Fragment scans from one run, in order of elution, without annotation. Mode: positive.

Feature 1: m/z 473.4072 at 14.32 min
347.2226 | 19
361.3526 | 20
389.2252 | 20
417.3766 | 35
429.2131 | 34
431.2524 | 41
453.4774 | 19
455.3229 | 91
456.3741 | 100
457.3497 | 21

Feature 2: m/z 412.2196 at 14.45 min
164.9200 | 3
257.0891 | 7
298.0797 | 5
313.1516 | 18
328.1632 | 3
355.1495 | 100
356.1573 | 57
412.2195 | 20

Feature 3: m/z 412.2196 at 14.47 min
313.1363 | 10
355.1594 | 35
356.1554 | 100
357.2149 | 11
369.2789 | 13
394.2129 | 4
395.3420 | 5

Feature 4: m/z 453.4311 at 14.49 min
210.2301 | 18
227.2704 | 50
368.7457 | 16
393.2944 | 20
394.2265 | 19
395.3232 | 23
396.3540 | 14
417.5106 | 26
435.4701 | 100
436.4586 | 32

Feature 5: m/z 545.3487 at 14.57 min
208.0284 | 36
415.2964 | 40
418.3440 | 25
426.9588 | 40
459.3486 | 47
461.1445 | 31
483.1908 | 30
509.1736 | 27
527.8052 | 100
528.5472 | 85

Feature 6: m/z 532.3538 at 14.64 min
431.2015 | 22
487.2664 | 100
515.3700 | 19

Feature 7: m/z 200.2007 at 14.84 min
102.0911 | 1
200.2006 | 100

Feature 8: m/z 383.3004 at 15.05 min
140.9863 | 8
149.0593 | 12
157.8968 | 100
191.1064 | 9
219.1365 | 8
248.1980 | 11
261.1468 | 8
309.2402 | 16
313.1799 | 8
327.0803 | 8

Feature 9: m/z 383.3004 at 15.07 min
251.1698 | 29
261.1529 | 18
295.2908 | 27
309.3152 | 27
313.2974 | 16
323.2648 | 50
324.3856 | 13
327.1466 | 26
365.3091 | 100
366.2380 | 31

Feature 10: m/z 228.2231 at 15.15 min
191.2121 | 10
192.1292 | 4
193.1031 | 40
210.1585 | 9
211.1230 | 100

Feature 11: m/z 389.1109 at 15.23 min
123.0479 | 12
203.1500 | 9
306.2914 | 11
315.3032 | 10
329.2097 | 8
332.1752 | 13
333.1829 | 19
353.4219 | 14
371.3519 | 100
372.3043 | 19

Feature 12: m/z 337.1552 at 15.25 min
209.1462 | 6
211.1432 | 5
249.1237 | 6
277.2965 | 10
279.1616 | 10
281.2106 | 20
291.2940 | 7
301.3344 | 16
319.2680 | 100
320.3322 | 6

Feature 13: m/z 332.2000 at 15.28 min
149.1112 | 30
247.1612 | 31
272.2074 | 21
273.1183 | 20
278.3161 | 20
288.2249 | 20
296.2332 | 53
313.3463 | 16
314.2234 | 50
315.3398 | 100

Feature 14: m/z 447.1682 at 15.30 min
128.9535 | 4
149.0226 | 4
161.0360 | 100
175.0155 | 4
179.0467 | 22
241.0629 | 6
259.0128 | 7
335.0435 | 66
391.1061 | 75
447.1687 | 12

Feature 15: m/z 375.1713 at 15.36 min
263.0466 | 46
319.1090 | 100
375.1718 | 56

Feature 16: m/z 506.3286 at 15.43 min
128.9539 | 3
320.1106 | 6
321.1154 | 9
375.1719 | 10
376.1748 | 64
377.1778 | 100
432.2374 | 13
433.2400 | 48
489.3034 | 12

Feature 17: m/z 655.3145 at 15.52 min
181.0259 | 7
283.1090 | 9
313.1195 | 24
369.1822 | 42
487.1278 | 11
543.1901 | 97
599.2524 | 100
655.3148 | 34

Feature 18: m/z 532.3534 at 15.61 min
319.1088 | 4
375.1716 | 100
431.2338 | 82
487.2965 | 28
532.3544 | 5

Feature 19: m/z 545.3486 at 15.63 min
183.9921 | 6
485.3045 | 4
487.3929 | 18
528.3859 | 13
529.4179 | 100

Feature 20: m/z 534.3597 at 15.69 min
320.1108 | 7
321.1156 | 7
375.1720 | 18
376.1747 | 86
377.1778 | 100
432.2376 | 27
433.2401 | 62
489.3016 | 15

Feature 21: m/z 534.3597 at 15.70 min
432.2676 | 9
433.2518 | 19
488.4652 | 24
489.3290 | 100

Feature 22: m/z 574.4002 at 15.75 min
184.1331 | 16
292.3160 | 38
389.3407 | 21
448.3624 | 35
487.2708 | 100
514.4117 | 27
516.5228 | 17
529.4637 | 52
556.4954 | 26
574.4088 | 59

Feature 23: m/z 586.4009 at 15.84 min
415.3991 | 5
487.5401 | 6
516.7361 | 3
525.4662 | 3
526.4435 | 7
527.4778 | 5
529.2269 | 4
568.5201 | 11
569.5142 | 100
578.3301 | 3

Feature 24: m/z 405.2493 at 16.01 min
291.1938 | 22
303.1808 | 100
321.1917 | 10
375.2509 | 60

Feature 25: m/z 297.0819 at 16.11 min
140.9850 | 5
167.0606 | 4
181.0543 | 14
193.1509 | 4
205.0607 | 15
219.0548 | 100
261.2545 | 6
279.1826 | 61
280.2822 | 16
281.0245 | 36

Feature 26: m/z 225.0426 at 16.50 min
111.0547 | 10
112.9851 | 10
123.0674 | 10
165.1156 | 12
179.1645 | 9
183.1136 | 7
207.1213 | 93
208.1277 | 7
209.0281 | 100
210.9292 | 10

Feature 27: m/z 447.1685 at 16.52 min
141.1122 | 20
258.9785 | 20
271.1865 | 16
279.2158 | 18
289.1305 | 29
307.2665 | 27
335.1590 | 89
391.1129 | 100
429.4630 | 26
431.1731 | 28

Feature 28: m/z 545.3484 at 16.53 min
104.1067 | 41
105.1104 | 9
184.0731 | 100
185.0769 | 21
299.7386 | 3
303.3102 | 3
500.3450 | 5
527.3300 | 10
545.3402 | 39

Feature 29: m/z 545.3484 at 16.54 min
184.1109 | 11
442.2352 | 4
459.8684 | 5
461.3395 | 4
485.2508 | 74
487.3400 | 4
500.3835 | 7
527.3533 | 100
528.5533 | 7
529.4789 | 7

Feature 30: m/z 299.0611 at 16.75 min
246.2232 | 13
263.2878 | 4
264.2209 | 44
281.2772 | 100
282.2394 | 67
283.0465 | 6

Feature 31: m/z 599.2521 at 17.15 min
181.0259 | 9
184.0730 | 100
185.0768 | 16
227.0471 | 9
257.0549 | 7
283.1077 | 7
313.1193 | 57
369.1826 | 9
487.1241 | 10
543.1887 | 28

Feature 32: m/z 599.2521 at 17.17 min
183.9550 | 23
184.9898 | 5
539.2359 | 6
541.4539 | 5
543.2217 | 100
544.3107 | 12
554.5179 | 6
581.5081 | 12
582.6352 | 11
590.9379 | 4

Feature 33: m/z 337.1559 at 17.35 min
109.1014 | 4
135.0804 | 6
173.9966 | 3
186.1690 | 3
187.9086 | 3
191.1793 | 5
194.0247 | 3
279.0918 | 4
319.2632 | 5
337.1548 | 100

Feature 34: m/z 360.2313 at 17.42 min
246.9562 | 19
259.2278 | 23
275.0551 | 21
282.2149 | 15
297.0735 | 17
315.2996 | 19
319.2518 | 22
325.2673 | 16
342.2846 | 100
343.2505 | 69

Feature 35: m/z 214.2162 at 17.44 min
62.9987 | 13
114.0963 | 45
156.8991 | 41
158.0565 | 80
161.0662 | 22
169.1692 | 11
179.1650 | 60
187.2270 | 15
196.0757 | 90
197.0505 | 100

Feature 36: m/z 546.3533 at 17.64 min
184.0364 | 57
403.3429 | 4
427.1013 | 4
441.3598 | 4
465.1142 | 3
485.3058 | 12
501.4563 | 3
510.7247 | 4
528.4057 | 64
529.4348 | 100

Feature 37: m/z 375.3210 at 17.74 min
106.9928 | 36
125.0849 | 38
135.0067 | 62
155.0031 | 26
170.1275 | 21
172.0352 | 72
188.1106 | 100
216.0308 | 26
319.0960 | 73
357.2968 | 44

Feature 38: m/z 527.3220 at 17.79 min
191.1788 | 46
398.1033 | 35
453.7550 | 9
454.3975 | 32
464.4415 | 3
469.3954 | 7
471.3086 | 3
508.4760 | 3
509.4810 | 20
510.3874 | 100

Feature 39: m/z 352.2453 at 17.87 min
165.1747 | 34
192.1335 | 13
193.1588 | 31
194.1708 | 57
210.1737 | 30
306.3513 | 48
316.3007 | 27
334.3686 | 100
335.3311 | 70
350.2242 | 47

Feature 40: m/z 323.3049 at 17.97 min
123.0575 | 14
265.2712 | 15
267.2939 | 16
268.1383 | 19
277.2328 | 12
278.3028 | 35
287.3375 | 30
305.2366 | 100
306.3051 | 18
307.3547 | 35

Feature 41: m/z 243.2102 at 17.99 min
121.0725 | 20
145.0382 | 38
147.0081 | 40
159.0703 | 49
161.0729 | 45
173.0734 | 100
175.1389 | 22
187.0605 | 90
201.0880 | 44
215.1871 | 42

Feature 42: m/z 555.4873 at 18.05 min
278.2933 | 26
327.1584 | 13
328.2194 | 19
415.3407 | 100
470.0342 | 8
495.5934 | 18
537.5276 | 20
538.4496 | 10
539.5620 | 35
547.4891 | 12

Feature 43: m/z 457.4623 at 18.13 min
228.1954 | 56
229.2030 | 100
230.1979 | 53

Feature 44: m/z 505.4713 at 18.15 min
278.2869 | 16
279.2421 | 29
363.2946 | 19
364.3748 | 15
365.3580 | 100
421.3257 | 15
422.2997 | 15
461.2282 | 31
488.3644 | 49
489.4190 | 56

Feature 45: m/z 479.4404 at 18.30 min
250.1543 | 58
251.1774 | 100
252.1690 | 99
273.0881 | 14
419.3423 | 14
421.3397 | 14
435.4794 | 12
461.3511 | 74
462.3370 | 39
463.3724 | 14

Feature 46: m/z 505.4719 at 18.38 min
243.1913 | 15
278.2450 | 42
364.4005 | 75
418.4168 | 11
447.3177 | 16
459.5017 | 6
463.3029 | 7
487.4368 | 81
488.3832 | 100
496.9567 | 6

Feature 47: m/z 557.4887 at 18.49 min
329.3147 | 8
330.1913 | 36
418.4938 | 18
425.3159 | 8
494.3544 | 10
499.4627 | 15
515.6011 | 10
539.4568 | 27
540.4890 | 54
557.4810 | 100

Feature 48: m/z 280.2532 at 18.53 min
245.1983 | 34
262.2692 | 8
263.1990 | 100

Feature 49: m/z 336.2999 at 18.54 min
121.0345 | 81
127.1465 | 85
135.1490 | 100
289.8329 | 94

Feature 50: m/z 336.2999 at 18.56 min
149.0906 | 19
263.1496 | 15
276.2739 | 25
280.1170 | 21
293.9209 | 28
295.1302 | 22
300.2573 | 22
304.3033 | 15
318.3686 | 100
319.2926 | 78

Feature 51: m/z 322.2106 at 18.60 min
321.2329 | 1
321.2629 | 2
321.2946 | 1
322.1547 | 2
322.1705 | 2
322.2112 | 100
322.2689 | 10
322.3147 | 2
322.3460 | 2

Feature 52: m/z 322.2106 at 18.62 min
226.2789 | 8
265.2642 | 13
267.2369 | 8
277.3399 | 7
278.2336 | 8
280.2426 | 19
286.2879 | 8
287.3476 | 11
304.3006 | 98
305.3078 | 100

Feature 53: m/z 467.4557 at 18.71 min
167.0918 | 11
201.1003 | 12
228.2325 | 26
240.2342 | 13
240.9421 | 21
288.2441 | 11
352.8298 | 24
353.3301 | 100
353.8301 | 26
362.3330 | 27

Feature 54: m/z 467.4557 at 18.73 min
240.2278 | 100
353.2944 | 52
367.2617 | 13
393.4567 | 13
407.4639 | 18
421.4894 | 15
431.4591 | 21
449.4325 | 96
450.5338 | 25
451.5121 | 71

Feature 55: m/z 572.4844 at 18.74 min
184.0730 | 11
294.9494 | 2
302.9404 | 1
322.2095 | 1
344.1757 | 1
345.1747 | 2
460.3617 | 4
512.3817 | 2
557.4706 | 1
572.4875 | 100

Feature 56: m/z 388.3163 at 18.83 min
259.2023 | 11
272.2043 | 16
328.3293 | 38
329.2584 | 13
331.2582 | 13
332.2435 | 28
343.3190 | 26
344.3056 | 16
370.3354 | 47
371.3155 | 100

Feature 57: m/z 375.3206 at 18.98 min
125.0110 | 26
142.0346 | 45
155.0324 | 36
172.0940 | 100
188.0591 | 96
216.1453 | 36
217.1547 | 26
316.3251 | 23
319.2314 | 56
357.3158 | 47

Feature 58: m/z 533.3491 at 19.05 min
391.3372 | 11
392.2347 | 94
431.3900 | 10
432.3733 | 14
487.2809 | 31
488.2531 | 100
514.8763 | 12
515.5107 | 39
516.3298 | 14
524.8627 | 12

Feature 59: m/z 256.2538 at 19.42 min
219.1653 | 7
220.1642 | 7
221.1571 | 51
238.1832 | 11
239.1766 | 100

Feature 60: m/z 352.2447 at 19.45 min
95.0852 | 5
98.9749 | 36
109.1006 | 5
270.2427 | 9
292.1942 | 100
293.1972 | 13
310.2052 | 44
311.2097 | 3
335.2940 | 4

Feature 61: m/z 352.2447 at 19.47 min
164.1419 | 14
165.1342 | 13
193.1089 | 14
194.0613 | 26
292.1781 | 48
293.2468 | 12
306.2247 | 18
316.1521 | 13
334.3023 | 71
335.3216 | 100

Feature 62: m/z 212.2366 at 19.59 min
114.1083 | 3
177.1099 | 50
194.1656 | 5
195.1495 | 100
196.1741 | 3

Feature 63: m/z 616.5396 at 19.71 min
462.5146 | 6
475.4367 | 4
476.4919 | 23
477.4916 | 26
502.5235 | 20
503.5183 | 89
504.4883 | 100
505.5235 | 5
599.6229 | 5
601.6355 | 5

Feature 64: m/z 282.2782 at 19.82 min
163.1205 | 3
184.1665 | 3
198.1274 | 4
212.2157 | 3
226.2345 | 4
247.2335 | 55
252.2866 | 9
264.2606 | 10
265.2596 | 100

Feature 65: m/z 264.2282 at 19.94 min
138.0751 | 18
152.1363 | 21
176.1882 | 29
180.1917 | 47
194.2151 | 56
208.1772 | 71
228.8002 | 24
242.7966 | 18
246.1958 | 100
247.2216 | 47

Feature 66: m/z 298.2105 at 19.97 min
123.0333 | 5
235.2339 | 8
239.2343 | 13
253.2290 | 5
256.2675 | 4
263.1914 | 11
280.2461 | 100
281.2180 | 27
282.1739 | 8

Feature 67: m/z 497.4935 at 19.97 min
104.1065 | 36
184.0731 | 100
185.0765 | 21
243.2510 | 8
243.9396 | 8
244.9428 | 14
364.0139 | 7
365.0162 | 9
455.8066 | 5
479.3310 | 19

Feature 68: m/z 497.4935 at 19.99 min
184.0031 | 21
242.2112 | 20
243.2527 | 39
244.1860 | 13
254.2056 | 31
255.1754 | 73
256.1821 | 47
409.1257 | 12
479.3481 | 100
480.3963 | 35

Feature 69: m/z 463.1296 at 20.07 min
122.1544 | 46
128.9533 | 100
180.9668 | 50
193.1144 | 47
293.3652 | 52
313.3197 | 48
327.1392 | 47
343.1274 | 55
453.9933 | 51

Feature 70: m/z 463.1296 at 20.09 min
337.2398 | 9
347.3608 | 8
361.3210 | 13
402.8191 | 8
403.4448 | 26
405.3812 | 23
427.3324 | 8
444.5146 | 12
445.4477 | 100
446.3994 | 50

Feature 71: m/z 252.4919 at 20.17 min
123.1449 | 6
137.0726 | 7
151.1582 | 6
193.1085 | 9
195.1013 | 6
211.0121 | 16
217.1664 | 40
234.2618 | 12
235.1917 | 100
236.2452 | 10

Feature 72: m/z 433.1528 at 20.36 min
215.1089 | 9
223.0035 | 6
245.0039 | 7
271.1837 | 10
279.1017 | 24
321.0281 | 24
335.1607 | 78
377.1230 | 100
416.3946 | 4

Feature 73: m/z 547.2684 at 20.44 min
383.2601 | 21
396.3662 | 37
441.3776 | 62
471.4767 | 100
484.3208 | 27
489.3629 | 40
491.3016 | 99
511.7048 | 23
529.5556 | 96
530.4203 | 67

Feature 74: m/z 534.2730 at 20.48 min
433.1256 | 100
478.2228 | 15
489.1213 | 12

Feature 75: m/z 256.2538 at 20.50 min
219.1396 | 6
220.2619 | 3
221.2129 | 47
238.2464 | 8
239.2230 | 100
256.2556 | 26

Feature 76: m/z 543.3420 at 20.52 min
349.3016 | 10
480.5349 | 10
483.3170 | 21
485.2479 | 100
487.1950 | 21
496.4008 | 14
498.4912 | 13
525.5336 | 82
526.3893 | 43
534.6921 | 16

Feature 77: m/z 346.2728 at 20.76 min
92.8661 | 3
181.0476 | 3
183.2248 | 3
213.8381 | 3
286.2157 | 5
314.2419 | 26
346.2697 | 100

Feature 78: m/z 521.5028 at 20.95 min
242.3048 | 10
245.2632 | 4
263.2552 | 8
280.2338 | 100
461.5086 | 3
476.3758 | 4
503.3953 | 11
504.4291 | 18

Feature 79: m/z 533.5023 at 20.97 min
245.2398 | 5
254.2969 | 48
263.2668 | 12
280.2482 | 100
433.1934 | 43
475.4210 | 4
488.4266 | 5
515.6065 | 7
516.5074 | 5
533.5039 | 23

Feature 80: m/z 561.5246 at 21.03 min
245.2137 | 4
247.2982 | 4
263.2227 | 9
264.2226 | 13
265.2364 | 9
280.2405 | 54
281.2681 | 100
282.2477 | 60
543.4684 | 4

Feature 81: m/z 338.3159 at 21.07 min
212.0582 | 16
239.9966 | 15
279.1508 | 13
280.0829 | 25
282.1979 | 20
296.2659 | 23
303.3535 | 26
306.3549 | 18
320.2470 | 59
321.3789 | 100

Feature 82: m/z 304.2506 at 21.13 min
163.1436 | 3
177.1031 | 4
189.1024 | 5
203.1470 | 8
269.2184 | 19
286.2398 | 15
287.2453 | 100

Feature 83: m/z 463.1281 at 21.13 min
113.9968 | 10
128.9533 | 49
163.0509 | 17
193.0619 | 33
210.1854 | 25
226.1683 | 11
257.0331 | 100
376.3376 | 12
405.3346 | 42
426.5204 | 10

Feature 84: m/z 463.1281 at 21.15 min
256.9832 | 43
343.2331 | 8
375.4370 | 6
403.3123 | 17
405.3864 | 21
418.3159 | 9
444.4114 | 14
445.3950 | 100
446.1659 | 39
447.7787 | 5

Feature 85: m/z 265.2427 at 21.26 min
110.0350 | 5
123.0531 | 5
150.1603 | 6
151.1476 | 6
165.1523 | 5
166.1770 | 5
177.1027 | 4
245.2345 | 10
246.2675 | 8
247.2213 | 100

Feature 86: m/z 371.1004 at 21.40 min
116.9678 | 11
149.0446 | 9
195.0359 | 25
266.9985 | 59
268.9773 | 6
281.0509 | 16
285.0092 | 100
299.0604 | 10
355.0693 | 22

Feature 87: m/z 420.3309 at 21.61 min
171.0584 | 39
266.2491 | 12
403.2782 | 100

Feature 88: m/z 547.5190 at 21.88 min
245.1891 | 4
263.2010 | 12
268.2355 | 35
280.2336 | 100

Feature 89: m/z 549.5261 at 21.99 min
264.2221 | 11
268.2560 | 23
269.1895 | 38
270.1446 | 21
280.2270 | 53
281.2183 | 100
282.3095 | 78
491.2614 | 8
531.5368 | 30
532.5179 | 8

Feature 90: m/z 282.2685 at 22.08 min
246.2517 | 4
247.2517 | 41
264.2990 | 14
265.2585 | 100

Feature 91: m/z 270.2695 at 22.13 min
233.1822 | 6
234.1792 | 3
235.2021 | 47
252.2534 | 8
253.2126 | 100
253.8724 | 3

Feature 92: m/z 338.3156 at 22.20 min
111.1156 | 49
123.1163 | 59
128.9529 | 77
128.9693 | 38
296.2970 | 51
296.3301 | 100
300.1772 | 33

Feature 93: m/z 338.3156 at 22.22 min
139.1042 | 11
164.0681 | 13
208.1601 | 9
221.2358 | 10
240.2595 | 12
254.0563 | 14
294.2519 | 9
296.2749 | 26
320.2942 | 100
321.3773 | 88

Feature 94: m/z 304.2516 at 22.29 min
173.0956 | 9
174.0986 | 9
177.0911 | 3
178.0939 | 3
201.1269 | 39
202.1304 | 100
220.1417 | 4
287.2346 | 3

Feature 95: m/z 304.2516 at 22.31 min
189.1021 | 6
201.1184 | 3
202.1001 | 8
203.1501 | 7
220.1470 | 3
245.2003 | 4
269.2165 | 19
286.2841 | 12
287.2440 | 100
304.2494 | 81

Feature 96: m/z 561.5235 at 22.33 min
264.2414 | 10
280.1437 | 46
281.2623 | 100
282.2927 | 67
294.1569 | 13
295.0782 | 11
501.5005 | 13
503.5355 | 14
543.5049 | 47
544.5336 | 41

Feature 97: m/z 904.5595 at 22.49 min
393.0858 | 8
525.1794 | 25
581.2419 | 100
637.3046 | 26

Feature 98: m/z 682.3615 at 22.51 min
393.0863 | 6
525.1799 | 22
581.2425 | 100
582.2462 | 8
637.3053 | 39
638.3092 | 3

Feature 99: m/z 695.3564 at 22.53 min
433.1843 | 15
480.3503 | 15
610.4566 | 100
635.4178 | 26
637.5749 | 17
639.3838 | 20
677.0679 | 27
677.9389 | 14
678.5562 | 19
686.8382 | 42

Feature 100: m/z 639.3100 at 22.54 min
337.0235 | 3
393.0860 | 4
394.0894 | 8
395.0906 | 7
471.1237 | 3
526.1832 | 13
527.1854 | 32
582.2449 | 20
583.2476 | 100
639.3111 | 15

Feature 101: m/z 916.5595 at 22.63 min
393.0863 | 7
525.1799 | 23
581.2423 | 100
637.3052 | 30

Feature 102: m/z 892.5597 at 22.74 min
256.2631 | 13
393.0856 | 7
525.1796 | 22
581.2419 | 100
637.3049 | 31

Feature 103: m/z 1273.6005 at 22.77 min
469.1846 | 4
525.2409 | 18
526.2304 | 10
581.3054 | 42
582.3013 | 31
637.3799 | 100
638.3652 | 96

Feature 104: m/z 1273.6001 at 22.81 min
525.2393 | 15
581.3265 | 38
637.3962 | 100

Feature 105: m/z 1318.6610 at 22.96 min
419.3951 | 15
660.6772 | 17
753.6932 | 10
966.5843 | 15
1000.8816 | 23
1115.5994 | 5
1212.8295 | 30
1300.6671 | 100
1301.7415 | 6
1318.6423 | 19

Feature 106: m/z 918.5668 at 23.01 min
280.2190 | 6
281.1873 | 7
582.3746 | 3
637.3479 | 30
638.3680 | 97
639.3217 | 100

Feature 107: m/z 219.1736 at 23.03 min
107.1388 | 20
121.1558 | 51
123.1185 | 20
135.0724 | 100
149.1518 | 58
163.2066 | 56
177.1726 | 25
191.2043 | 19
201.2155 | 52
203.1944 | 27

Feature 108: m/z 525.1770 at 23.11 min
468.9081 | 14
469.5084 | 100

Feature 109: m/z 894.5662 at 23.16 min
256.2633 | 16
257.2670 | 13
493.1120 | 36
581.2422 | 37
582.2448 | 100
583.2477 | 97
637.3044 | 17
638.3077 | 70
639.3102 | 85
659.2864 | 38

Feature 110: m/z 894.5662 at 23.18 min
637.4320 | 23
638.4513 | 82
639.4131 | 100
659.4965 | 3

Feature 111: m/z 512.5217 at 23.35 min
256.2631 | 57
257.2667 | 100
258.2697 | 55

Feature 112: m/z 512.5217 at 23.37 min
256.2201 | 51
257.1878 | 100
258.2072 | 50

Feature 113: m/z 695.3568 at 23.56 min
184.1158 | 33
440.1767 | 86
565.5489 | 32
571.6468 | 34
610.3539 | 100
619.6013 | 43
627.7136 | 31
639.4886 | 35
677.6212 | 57
678.6204 | 46

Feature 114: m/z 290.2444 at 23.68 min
135.0957 | 5
149.1537 | 6
177.1612 | 7
189.2148 | 5
192.1653 | 13
203.1664 | 6
216.1615 | 7
227.0878 | 8
272.1885 | 100
273.1325 | 44

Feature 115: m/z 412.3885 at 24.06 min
148.1390 | 4
218.0395 | 7
301.2690 | 6
309.2916 | 4
327.3362 | 4
352.3711 | 100
353.2518 | 6
367.2533 | 14
394.4262 | 33
395.2905 | 18

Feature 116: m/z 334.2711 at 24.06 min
304.2604 | 100
334.2722 | 24

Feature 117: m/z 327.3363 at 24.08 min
95.0851 | 6
98.9837 | 44
123.1150 | 5
133.1473 | 4
164.9203 | 8
175.9086 | 4
267.2679 | 12
268.2713 | 100
299.3139 | 23
309.2983 | 8

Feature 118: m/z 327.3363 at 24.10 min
175.0653 | 11
209.1337 | 10
221.1732 | 9
243.2402 | 10
250.9541 | 100
253.2465 | 11
267.2649 | 39
282.2896 | 9
309.3242 | 75
310.3515 | 21

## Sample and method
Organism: Homo sapiens
Mass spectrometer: LTQ Orbitrap Velos
Study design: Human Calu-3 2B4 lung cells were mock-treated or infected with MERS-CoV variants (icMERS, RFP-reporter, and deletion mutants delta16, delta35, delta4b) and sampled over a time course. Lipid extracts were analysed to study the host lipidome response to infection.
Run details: method: lipidomics, positive mode; treatment: MERS-CoV delta4b mutant infection; material: Calu-3 2B4 cells; time: 24 hours
Title: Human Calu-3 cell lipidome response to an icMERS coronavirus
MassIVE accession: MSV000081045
